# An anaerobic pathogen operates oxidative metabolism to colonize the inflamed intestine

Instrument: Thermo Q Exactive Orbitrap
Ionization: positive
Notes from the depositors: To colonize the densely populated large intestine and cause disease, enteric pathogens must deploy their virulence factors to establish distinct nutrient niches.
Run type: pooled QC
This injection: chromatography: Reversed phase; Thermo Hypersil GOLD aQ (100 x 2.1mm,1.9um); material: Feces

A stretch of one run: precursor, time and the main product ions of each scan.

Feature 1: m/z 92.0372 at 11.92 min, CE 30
Ion m/z: 52.0184 89.0023
relative abundance: 100 58

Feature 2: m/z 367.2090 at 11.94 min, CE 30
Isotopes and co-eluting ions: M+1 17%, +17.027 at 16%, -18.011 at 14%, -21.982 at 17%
Ion m/z: 70.0651 116.0703 202.1099 209.7596 269.0660 298.9745 349.2009 367.2097
relative abundance: 3 2 2 2 2 2 3 100

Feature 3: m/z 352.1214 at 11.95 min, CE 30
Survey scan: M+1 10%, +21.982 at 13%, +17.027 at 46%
Ion m/z: 227.1067 316.2277 334.2381 352.1200
relative abundance: 100 2 6 3

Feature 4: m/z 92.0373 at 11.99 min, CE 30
Ion m/z: 52.0185 64.4332 89.0023
relative abundance: 100 34 87

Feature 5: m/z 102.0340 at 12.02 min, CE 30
Ion m/z: 56.9651 58.0654 60.0446 60.0809 70.0126 74.0601 74.0963 78.9972 79.0181 97.0078
relative abundance: 100 40 77 77 56 41 83 43 60 83

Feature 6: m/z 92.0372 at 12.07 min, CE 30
Ion m/z: 52.0186 77.2624 89.0021 92.0370
relative abundance: 100 35 85 40

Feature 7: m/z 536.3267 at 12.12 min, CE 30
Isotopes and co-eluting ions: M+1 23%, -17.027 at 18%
Ion m/z: 126.0220 127.0253 128.0177 129.0214 159.1172 160.1208 161.1332 162.1368 320.2455 338.2567 340.2620 356.2682 463.2699 465.2697 481.2823 482.2804 483.2803 501.2899
relative abundance: 18 3 36 3 4 3 4 3 8 14 3 8 4 38 6 3 100 10

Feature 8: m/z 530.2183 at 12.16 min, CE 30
Ion m/z: 56.0498 70.0652 86.0966 149.1499 305.0788 320.7005 477.2513 495.2598
relative abundance: 41 46 62 29 30 31 43 100

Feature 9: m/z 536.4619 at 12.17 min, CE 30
Ion m/z: 126.0220 127.0249 128.0176 129.0214 159.1169 160.1203 161.1328 200.1521 320.2455 338.2559 340.2624 356.2661 358.2724 463.2690 465.2698 481.2808 483.2808 501.2919
relative abundance: 16 3 37 3 4 3 3 3 6 15 3 8 3 4 41 7 100 11

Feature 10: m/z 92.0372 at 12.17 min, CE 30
Ion m/z: 52.0185 60.9910 62.6530
relative abundance: 100 31 26

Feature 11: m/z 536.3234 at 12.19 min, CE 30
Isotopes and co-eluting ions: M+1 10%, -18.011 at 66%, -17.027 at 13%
Ion m/z: 120.0809 126.0221 127.0242 128.0175 128.0263 129.0212 159.1174 174.1360 206.1030 228.1836 320.2456 338.2545 356.2674 463.2731 465.2691 481.2835 483.2804 501.2871
relative abundance: 4 13 3 33 4 3 4 3 3 4 6 16 7 4 37 6 100 10

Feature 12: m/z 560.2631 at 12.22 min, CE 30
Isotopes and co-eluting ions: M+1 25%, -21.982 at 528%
Ion m/z: 70.0652 72.0806 86.0969 112.0881 120.0809 122.8530 213.1601 560.2626
relative abundance: 4 2 4 1 2 1 2 100

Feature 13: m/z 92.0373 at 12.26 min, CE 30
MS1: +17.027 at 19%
Ion m/z: 52.0186 64.8949 85.9744 89.0022
relative abundance: 100 31 31 51

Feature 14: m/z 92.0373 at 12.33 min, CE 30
Ion m/z: 52.0186 52.8959 55.2548 62.4095 89.0026
relative abundance: 100 24 24 28 97

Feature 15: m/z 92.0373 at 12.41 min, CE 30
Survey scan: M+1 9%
Ion m/z: 52.0186 63.0493 89.0024
relative abundance: 100 44 79

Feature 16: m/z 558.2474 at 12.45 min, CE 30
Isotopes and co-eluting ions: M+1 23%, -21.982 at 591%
Ion m/z: 62.0247 62.0287 70.0652 84.0807 86.0968 120.0802 151.1162 322.7328 558.2475
relative abundance: 3 2 1 1 2 1 1 1 100

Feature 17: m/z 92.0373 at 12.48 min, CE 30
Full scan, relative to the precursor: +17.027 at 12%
Ion m/z: 52.0184 68.3898 69.8297 83.1872 89.0022
relative abundance: 100 25 26 24 62

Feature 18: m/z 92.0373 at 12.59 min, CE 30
Ion m/z: 50.3758 52.0185 60.6346 70.6231 89.0022
relative abundance: 24 100 26 27 52

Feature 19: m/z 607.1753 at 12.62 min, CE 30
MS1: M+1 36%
Ion m/z: 60.9045 70.0650 86.0968 136.1471 209.2289 227.2326 358.1744 359.1819 489.1487 491.1293 519.1273 548.1621 563.1496 589.1641 607.1749
relative abundance: 1 1 1 1 2 1 1 1 2 1 4 20 2 1 100

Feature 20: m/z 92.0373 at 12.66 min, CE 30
Ion m/z: 52.0186 64.3046 81.3015 89.0026
relative abundance: 100 29 30 46

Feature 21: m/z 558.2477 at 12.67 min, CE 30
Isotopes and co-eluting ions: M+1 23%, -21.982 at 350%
Ion m/z: 62.0250 70.0651 86.0967 126.0213 284.1534 558.2476
relative abundance: 3 2 3 2 2 100

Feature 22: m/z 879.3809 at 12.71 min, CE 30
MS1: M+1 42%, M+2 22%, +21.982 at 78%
Ion m/z: 70.0652 72.0808 86.0970 117.0336 145.0288 177.0548 201.0552 248.1293 256.0612 265.1550 291.0657 323.0915 411.1907 422.1603 439.1869 587.2385 615.2345 703.3315
relative abundance: 3 7 3 4 28 100 7 6 4 4 10 56 9 10 48 18 79 5

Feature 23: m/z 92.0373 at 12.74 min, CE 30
Ion m/z: 52.0186 54.8548 77.9396 84.7374 89.0023
relative abundance: 100 19 23 22 35

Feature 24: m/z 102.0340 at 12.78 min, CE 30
Ion m/z: 56.9652 58.0655 60.0447 60.0810 70.0125 74.0601 74.0965 78.9974 79.0182 97.0076
relative abundance: 100 46 54 64 57 33 80 39 52 70

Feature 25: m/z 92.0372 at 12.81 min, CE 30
Ion m/z: 52.0186 56.0745 62.6042 73.7594
relative abundance: 100 19 21 19

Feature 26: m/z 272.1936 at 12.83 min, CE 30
Ion m/z: 68.0127 153.0186 154.0219 216.0737 244.0687 254.0531
relative abundance: 35 48 47 100 90 36

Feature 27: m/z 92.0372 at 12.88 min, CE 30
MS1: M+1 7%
Ion m/z: 52.0186 53.3582 82.4098 85.4315 89.0022
relative abundance: 100 29 27 27 48

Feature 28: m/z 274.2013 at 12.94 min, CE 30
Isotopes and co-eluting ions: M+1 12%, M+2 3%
Ion m/z: 56.6029 59.4603 63.8107 69.6767 156.1026 210.5720 237.5486
relative abundance: 79 78 76 67 74 100 97

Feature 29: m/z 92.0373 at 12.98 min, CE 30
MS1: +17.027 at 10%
Ion m/z: 52.0186 62.9637 62.9690 68.9370 88.0894 89.0025
relative abundance: 100 15 14 16 19 46

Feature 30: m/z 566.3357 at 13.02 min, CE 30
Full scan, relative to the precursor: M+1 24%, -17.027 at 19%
Ion m/z: 253.1912 379.3008 397.3142 415.3213 419.6917 433.3331 495.2800
relative abundance: 13 16 25 52 14 100 26

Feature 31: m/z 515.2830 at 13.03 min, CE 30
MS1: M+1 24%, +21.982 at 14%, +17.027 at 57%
Ion m/z: 86.0969 121.8899 176.0722 229.1548 462.2683 515.2827
relative abundance: 3 2 2 3 4 100

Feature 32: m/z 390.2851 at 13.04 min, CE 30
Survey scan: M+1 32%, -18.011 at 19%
Ion m/z: 126.1162 130.8715 173.9525 229.1638 309.2056
relative abundance: 63 65 62 71 100

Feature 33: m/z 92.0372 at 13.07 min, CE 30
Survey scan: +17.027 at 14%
Ion m/z: 52.0184 62.0865 89.0023 92.0372
relative abundance: 100 21 43 35

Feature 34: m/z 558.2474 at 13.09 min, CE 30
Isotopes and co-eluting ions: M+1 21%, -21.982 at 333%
Ion m/z: 51.9493 58.8953 62.0249 62.0287 317.8752 401.2388 418.6870 480.3745 558.2478
relative abundance: 1 1 3 1 1 1 1 1 100

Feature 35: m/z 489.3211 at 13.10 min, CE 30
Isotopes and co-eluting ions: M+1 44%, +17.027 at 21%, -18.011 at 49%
Ion m/z: 70.0652 86.0966 105.0698 119.0857 145.1010 149.1334 159.1171 175.1485 185.1323 187.1486 189.1277 199.1488 207.1388 407.2954 425.3096 453.3001 471.3067 489.3219
relative abundance: 24 21 30 32 23 21 25 22 31 34 38 29 24 41 25 33 39 100

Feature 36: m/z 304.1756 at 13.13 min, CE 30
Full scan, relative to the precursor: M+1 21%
Ion m/z: 52.0273 238.9325 286.2377
relative abundance: 61 76 100

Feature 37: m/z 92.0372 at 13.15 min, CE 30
Ion m/z: 52.0185 89.0022
relative abundance: 100 36

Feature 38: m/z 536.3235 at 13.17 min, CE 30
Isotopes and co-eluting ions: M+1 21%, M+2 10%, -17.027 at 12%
Ion m/z: 126.0222 128.0181 159.1166 210.0630 210.1356 227.1437 228.1473 320.2455 322.2519 337.2520 338.2565 340.2627 463.2697 465.2700 481.2842 483.2804 501.2898 519.3082
relative abundance: 6 14 4 4 8 6 7 13 4 5 28 8 8 87 4 100 25 4

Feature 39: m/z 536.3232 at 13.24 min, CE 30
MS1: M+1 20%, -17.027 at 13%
Ion m/z: 126.0218 128.0177 200.1514 210.1357 214.1666 227.1433 228.1467 228.1831 320.2457 338.2560 340.2637 463.2719 464.2701 465.2699 481.2826 483.2805 501.2912 519.3040
relative abundance: 7 11 3 4 3 4 6 3 14 27 4 10 3 100 3 44 23 7

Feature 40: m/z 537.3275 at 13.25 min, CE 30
Ion m/z: 85.0290 126.0224 128.0177 135.1176 157.1029 201.1242 210.0612 227.1430 228.1459 319.2430 321.2470 337.2504 338.2555 339.2602 464.2679 466.2715 484.2816 502.2912
relative abundance: 5 6 14 5 5 7 5 6 6 6 12 9 7 30 21 100 45 21

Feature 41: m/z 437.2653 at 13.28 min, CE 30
Ion m/z: 84.0808 86.0966 95.0854 126.0911 128.0707 130.0861 166.1585 172.0968 246.1502 297.1806 314.2110 332.2216 377.2439 395.2552 401.2366 413.3768 419.2537 437.2614
relative abundance: 9 2 7 4 3 5 2 7 3 5 5 6 4 5 3 2 45 100

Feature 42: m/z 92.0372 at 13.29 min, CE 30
Ion m/z: 52.0185 89.0023
relative abundance: 100 35

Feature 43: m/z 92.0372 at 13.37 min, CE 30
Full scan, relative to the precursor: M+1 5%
Ion m/z: 52.0185 61.6554 61.9905 89.0025
relative abundance: 100 17 17 39

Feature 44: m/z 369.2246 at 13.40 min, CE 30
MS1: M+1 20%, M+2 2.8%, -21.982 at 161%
Ion m/z: 369.1149 369.2246 369.3343
relative abundance: 1 100 1

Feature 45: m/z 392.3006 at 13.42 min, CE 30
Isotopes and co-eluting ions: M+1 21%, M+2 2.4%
Ion m/z: 58.9023 73.1074 107.1174 149.0231 160.0548 275.1992 293.2114 311.2217 385.4393
relative abundance: 21 22 17 33 19 40 100 81 19

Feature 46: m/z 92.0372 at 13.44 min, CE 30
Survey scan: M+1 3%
Ion m/z: 52.0187 65.0261 88.2209 89.0023
relative abundance: 100 22 18 46

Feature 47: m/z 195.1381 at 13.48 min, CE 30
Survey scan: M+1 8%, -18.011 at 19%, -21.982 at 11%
Ion m/z: 67.0542 71.0492 81.0703 85.0657 89.0600 93.0700 95.0859 105.0701 107.0854 119.0859 133.1012 135.0807 135.1172 137.0961 149.1332 159.1170 177.1278 195.1365
relative abundance: 22 25 37 20 58 73 55 19 45 79 21 16 50 99 29 100 49 68

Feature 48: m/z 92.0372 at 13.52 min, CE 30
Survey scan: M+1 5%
Ion m/z: 52.0185 74.9794 89.0024 92.0371
relative abundance: 100 21 46 25

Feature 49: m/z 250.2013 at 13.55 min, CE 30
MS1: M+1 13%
Ion m/z: 250.1126 250.1460 250.1780 250.2163
relative abundance: 100 58 67 82

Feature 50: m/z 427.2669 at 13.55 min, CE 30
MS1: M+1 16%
Ion m/z: 84.0806 205.9330 209.0516 209.0711 427.2668
relative abundance: 1 1 2 2 100

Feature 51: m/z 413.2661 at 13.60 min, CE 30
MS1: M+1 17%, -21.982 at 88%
Ion m/z: 413.2663 413.3937
relative abundance: 100 1

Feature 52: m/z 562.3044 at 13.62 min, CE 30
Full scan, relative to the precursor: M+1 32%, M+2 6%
Ion m/z: 95.0859 145.1017 159.1179 225.1646 229.1606 243.1732 251.1802 253.1960 269.1906 311.1986 393.2793 411.2899 429.3002 464.3379 482.3479
relative abundance: 2 3 2 2 2 2 2 3 5 3 13 28 100 3 96

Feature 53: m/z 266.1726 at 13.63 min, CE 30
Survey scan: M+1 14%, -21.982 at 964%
Ion m/z: 266.1053 266.1727 266.2394
relative abundance: 1 100 1

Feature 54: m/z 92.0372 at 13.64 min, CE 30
Ion m/z: 52.0185 78.2994 86.7265 89.0025 89.2550
relative abundance: 100 14 15 23 16

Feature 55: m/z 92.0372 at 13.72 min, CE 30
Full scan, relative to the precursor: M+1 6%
Ion m/z: 51.3366 52.0186 60.0444 89.0024
relative abundance: 17 100 15 38

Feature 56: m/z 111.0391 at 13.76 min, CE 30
Ion m/z: 70.0653 78.9993 88.0048 97.0097
relative abundance: 22 22 100 14

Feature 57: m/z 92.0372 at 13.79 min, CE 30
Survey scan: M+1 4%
Ion m/z: 52.0185 89.0022
relative abundance: 100 20

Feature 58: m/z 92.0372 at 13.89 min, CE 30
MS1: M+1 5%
Ion m/z: 52.0185 59.4061 71.8105 86.6184 89.0023
relative abundance: 100 13 15 15 42

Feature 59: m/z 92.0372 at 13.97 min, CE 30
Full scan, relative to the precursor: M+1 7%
Ion m/z: 52.0185 67.0195 81.8783 89.0025 92.0379
relative abundance: 100 12 12 31 14

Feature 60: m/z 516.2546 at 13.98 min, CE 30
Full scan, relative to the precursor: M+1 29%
Ion m/z: 60.0447 107.9668 126.0229 180.1422 431.2802 463.2724 481.2816
relative abundance: 5 100 5 5 22 6 10
